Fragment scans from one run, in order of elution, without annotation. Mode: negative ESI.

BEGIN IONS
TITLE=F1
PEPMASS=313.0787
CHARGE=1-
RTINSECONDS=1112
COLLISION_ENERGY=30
59.013 79
61.926 45
74.990 107
91.021 999
93.000 64
123.932 42
125.931 43
166.011 43
252.946 48
END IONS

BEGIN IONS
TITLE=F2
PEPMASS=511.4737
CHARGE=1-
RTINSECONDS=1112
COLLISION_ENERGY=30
59.013 202
72.992 135
75.008 102
91.021 217
124.958 88
178.159 82
246.004 82
357.424 87
404.191 101
495.423 260
511.473 999
END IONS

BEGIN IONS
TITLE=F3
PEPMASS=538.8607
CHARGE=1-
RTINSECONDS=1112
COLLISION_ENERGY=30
59.013 999
91.021 234
169.931 128
281.752 132
428.348 124
508.517 486
END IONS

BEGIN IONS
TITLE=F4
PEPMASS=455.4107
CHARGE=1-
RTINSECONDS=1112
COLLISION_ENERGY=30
51.959 71
53.927 67
59.013 75
73.992 76
75.007 88
85.028 78
88.999 62
91.021 105
193.243 66
213.055 70
322.657 67
356.708 68
425.426 82
439.361 93
455.411 999
END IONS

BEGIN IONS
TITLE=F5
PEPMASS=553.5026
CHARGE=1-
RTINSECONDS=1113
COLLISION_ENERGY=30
59.013 166
60.074 78
91.021 999
93.000 116
277.183 91
537.471 761
END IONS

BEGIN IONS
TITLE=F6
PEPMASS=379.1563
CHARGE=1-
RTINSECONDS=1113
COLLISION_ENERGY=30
85.948 57
92.015 49
114.140 65
135.044 51
137.927 52
159.953 45
174.955 726
188.780 57
222.061 54
308.202 51
311.169 999
313.120 57
END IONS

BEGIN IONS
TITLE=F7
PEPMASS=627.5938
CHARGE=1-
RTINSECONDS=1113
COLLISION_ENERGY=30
91.904 206
101.004 179
112.015 165
177.781 173
200.937 174
212.164 999
333.769 214
384.837 177
386.150 179
583.452 176
601.727 189
END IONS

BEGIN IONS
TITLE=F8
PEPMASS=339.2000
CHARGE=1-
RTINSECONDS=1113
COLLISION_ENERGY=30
128.009 25
185.829 18
199.835 21
210.763 24
210.773 105
210.785 153
339.200 999
END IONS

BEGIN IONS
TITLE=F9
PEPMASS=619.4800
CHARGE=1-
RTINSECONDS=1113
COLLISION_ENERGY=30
59.013 189
68.942 156
144.885 162
150.988 443
211.135 999
211.148 984
384.829 166
551.540 401
573.475 223
END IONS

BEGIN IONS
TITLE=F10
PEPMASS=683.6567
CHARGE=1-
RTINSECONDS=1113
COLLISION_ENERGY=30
86.941 595
89.877 569
91.021 999
96.120 455
168.001 547
173.218 566
637.661 560
641.180 546
END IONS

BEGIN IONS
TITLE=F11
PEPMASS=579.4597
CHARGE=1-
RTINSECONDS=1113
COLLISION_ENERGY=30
59.013 999
82.981 68
91.021 106
97.000 62
111.983 60
131.155 62
138.838 75
535.546 277
549.563 383
END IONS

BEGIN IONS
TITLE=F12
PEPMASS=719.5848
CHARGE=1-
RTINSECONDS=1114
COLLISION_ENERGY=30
60.921 733
61.987 999
267.931 716
337.183 787
361.258 761
537.790 830
567.332 798
END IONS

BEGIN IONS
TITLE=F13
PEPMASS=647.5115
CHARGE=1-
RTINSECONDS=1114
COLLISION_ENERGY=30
59.013 177
61.987 123
96.111 79
131.924 70
150.988 477
210.137 87
210.245 999
210.258 369
353.248 84
432.513 72
526.850 80
579.573 202
END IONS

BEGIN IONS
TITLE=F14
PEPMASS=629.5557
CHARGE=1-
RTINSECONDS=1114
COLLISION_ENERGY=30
59.073 83
108.067 81
124.829 77
168.795 88
210.248 394
210.260 999
222.829 91
251.194 79
345.760 90
418.025 88
450.436 99
507.372 88
511.018 100
517.373 91
591.738 87
END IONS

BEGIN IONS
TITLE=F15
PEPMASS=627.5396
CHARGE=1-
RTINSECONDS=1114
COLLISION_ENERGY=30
51.946 704
91.021 999
105.017 584
162.167 875
174.209 651
243.813 670
276.057 672
297.300 726
397.481 706
405.238 777
448.916 644
512.009 756
570.150 705
586.474 824
END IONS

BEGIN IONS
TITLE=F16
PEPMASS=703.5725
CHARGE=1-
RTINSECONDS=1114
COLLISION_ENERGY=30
81.108 511
150.988 999
406.363 693
439.932 638
446.073 680
485.328 631
END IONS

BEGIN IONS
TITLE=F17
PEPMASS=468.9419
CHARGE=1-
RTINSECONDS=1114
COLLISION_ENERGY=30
59.013 999
107.038 424
221.186 438
236.092 404
302.694 405
424.423 607
438.440 700
END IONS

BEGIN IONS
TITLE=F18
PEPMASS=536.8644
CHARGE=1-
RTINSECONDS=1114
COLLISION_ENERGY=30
57.933 159
59.013 999
109.047 191
117.889 180
154.102 170
347.179 192
385.084 196
507.514 398
END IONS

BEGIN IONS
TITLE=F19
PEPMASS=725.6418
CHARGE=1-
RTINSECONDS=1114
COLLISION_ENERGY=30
77.073 699
154.946 999
173.875 755
285.340 734
296.841 759
413.361 806
604.019 930
646.924 847
END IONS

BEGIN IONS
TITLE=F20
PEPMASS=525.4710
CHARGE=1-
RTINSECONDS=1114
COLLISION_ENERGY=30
61.945 77
84.937 71
91.021 973
96.072 74
193.155 67
200.250 69
205.233 79
273.123 76
323.723 74
328.359 73
381.260 82
495.507 99
509.440 999
516.834 90
END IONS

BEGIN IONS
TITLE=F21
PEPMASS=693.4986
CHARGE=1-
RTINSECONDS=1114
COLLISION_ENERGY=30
91.021 318
99.049 155
110.934 144
145.931 154
150.935 150
150.988 999
154.826 185
155.197 163
466.376 162
501.233 198
END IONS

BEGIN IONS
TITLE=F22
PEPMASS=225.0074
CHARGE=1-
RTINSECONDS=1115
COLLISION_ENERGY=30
54.032 20
76.960 21
77.926 20
80.930 23
110.055 24
124.014 41
125.071 22
166.044 25
208.976 170
210.827 23
212.147 20
225.007 999
END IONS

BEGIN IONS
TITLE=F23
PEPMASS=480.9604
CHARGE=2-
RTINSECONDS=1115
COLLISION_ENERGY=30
91.764 137
108.034 113
112.245 123
121.365 115
127.244 121
129.429 138
129.822 131
170.881 132
182.886 147
221.421 128
223.549 139
282.721 136
285.409 145
302.605 494
344.876 448
381.254 171
409.311 342
451.452 999
574.691 161
700.386 175
811.361 153
888.410 126
END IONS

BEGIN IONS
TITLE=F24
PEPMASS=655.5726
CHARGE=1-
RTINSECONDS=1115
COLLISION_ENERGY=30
81.000 677
91.021 999
93.001 785
262.977 753
381.206 752
END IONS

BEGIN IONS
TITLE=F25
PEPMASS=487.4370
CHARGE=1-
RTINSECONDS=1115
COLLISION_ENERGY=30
63.044 925
98.924 887
108.138 841
178.962 999
472.943 956
END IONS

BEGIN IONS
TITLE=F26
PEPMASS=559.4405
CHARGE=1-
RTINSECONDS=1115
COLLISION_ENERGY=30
74.937 831
266.038 991
327.971 972
381.828 999
END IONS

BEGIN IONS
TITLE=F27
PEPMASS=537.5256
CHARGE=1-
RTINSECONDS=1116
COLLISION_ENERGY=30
59.013 999
62.957 43
91.021 105
368.721 45
426.842 44
491.520 50
507.515 431
537.525 784
END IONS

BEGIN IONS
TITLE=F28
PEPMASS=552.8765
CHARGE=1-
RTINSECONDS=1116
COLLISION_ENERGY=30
59.013 999
85.957 92
91.021 403
123.858 106
171.818 95
176.035 94
214.223 112
508.519 287
522.533 534
537.472 305
END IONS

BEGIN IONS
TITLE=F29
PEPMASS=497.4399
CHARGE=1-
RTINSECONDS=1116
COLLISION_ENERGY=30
90.870 100
91.021 878
120.952 118
140.123 98
178.945 106
186.161 128
435.421 127
481.408 999
END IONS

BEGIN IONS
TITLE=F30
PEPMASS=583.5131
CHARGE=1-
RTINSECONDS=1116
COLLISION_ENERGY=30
56.032 174
59.081 148
91.021 640
93.017 999
162.171 175
170.031 158
201.942 165
258.755 182
311.169 253
491.484 295
563.525 215
END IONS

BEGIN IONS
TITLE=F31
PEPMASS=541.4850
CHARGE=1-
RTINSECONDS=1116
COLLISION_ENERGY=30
91.021 999
93.001 245
93.017 492
297.045 181
394.957 183
449.435 623
541.479 767
END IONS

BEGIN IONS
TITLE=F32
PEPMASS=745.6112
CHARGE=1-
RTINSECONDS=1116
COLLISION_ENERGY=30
70.999 149
138.142 148
178.887 182
210.929 999
210.942 710
585.598 181
641.940 184
671.630 164
692.743 158
695.227 147
699.605 350
END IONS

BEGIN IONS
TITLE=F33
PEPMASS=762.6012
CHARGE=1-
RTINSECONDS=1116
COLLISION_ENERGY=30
61.987 999
87.106 19
104.139 19
125.059 17
128.009 27
132.945 18
141.010 19
162.167 18
176.189 20
192.868 19
235.226 23
251.315 21
266.893 21
604.076 29
END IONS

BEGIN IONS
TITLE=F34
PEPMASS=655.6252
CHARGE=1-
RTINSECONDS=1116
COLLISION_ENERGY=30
64.095 478
91.021 999
193.179 597
504.724 587
508.219 569
549.579 578
590.177 578
END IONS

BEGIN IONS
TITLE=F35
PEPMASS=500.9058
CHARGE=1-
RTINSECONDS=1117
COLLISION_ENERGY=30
93.017 999
239.741 616
349.702 669
358.673 631
455.258 722
470.134 665
END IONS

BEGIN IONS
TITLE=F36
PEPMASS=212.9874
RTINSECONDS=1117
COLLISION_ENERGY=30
62.950 18
93.034 25
112.985 43
118.923 57
119.132 25
128.009 999
145.086 23
152.985 32
153.184 20
162.187 24
166.993 34
168.989 151
169.123 22
180.859 25
203.971 21
END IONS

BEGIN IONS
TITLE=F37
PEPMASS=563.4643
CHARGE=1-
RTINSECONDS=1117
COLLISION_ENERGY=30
50.066 266
52.942 221
59.013 297
76.066 230
197.201 237
243.776 238
271.238 228
278.852 278
333.142 273
465.468 312
493.650 290
495.479 999
END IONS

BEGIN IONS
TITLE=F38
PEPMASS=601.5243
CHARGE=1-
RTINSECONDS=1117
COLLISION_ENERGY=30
72.058 70
126.848 75
127.058 78
210.945 999
265.178 85
328.327 79
END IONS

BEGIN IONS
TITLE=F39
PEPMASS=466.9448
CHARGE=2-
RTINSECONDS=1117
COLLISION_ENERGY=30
73.029 64
75.103 58
82.930 66
87.044 149
87.127 57
87.497 61
97.761 52
109.908 60
113.375 63
163.703 61
197.958 75
210.347 999
211.303 61
213.882 57
218.713 57
262.927 131
278.505 56
302.590 113
302.609 134
304.551 59
310.166 54
421.441 95
423.421 586
437.437 573
469.896 66
555.366 64
END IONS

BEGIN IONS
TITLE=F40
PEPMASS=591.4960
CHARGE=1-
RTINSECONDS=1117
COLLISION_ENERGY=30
205.764 324
211.920 318
305.694 342
523.510 999
566.455 334
END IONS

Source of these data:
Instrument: Thermo Q Exactive HF-X Orbitrap
Study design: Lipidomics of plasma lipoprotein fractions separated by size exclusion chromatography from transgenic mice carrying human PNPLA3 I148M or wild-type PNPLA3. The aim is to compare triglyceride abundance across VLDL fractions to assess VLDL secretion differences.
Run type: pooled QC
Method: reversed phase C30, polarity switching
Sample: material: Blood (plasma); sec fraction: QC Pool; sample source: Plasma VLDL Fraction
Study: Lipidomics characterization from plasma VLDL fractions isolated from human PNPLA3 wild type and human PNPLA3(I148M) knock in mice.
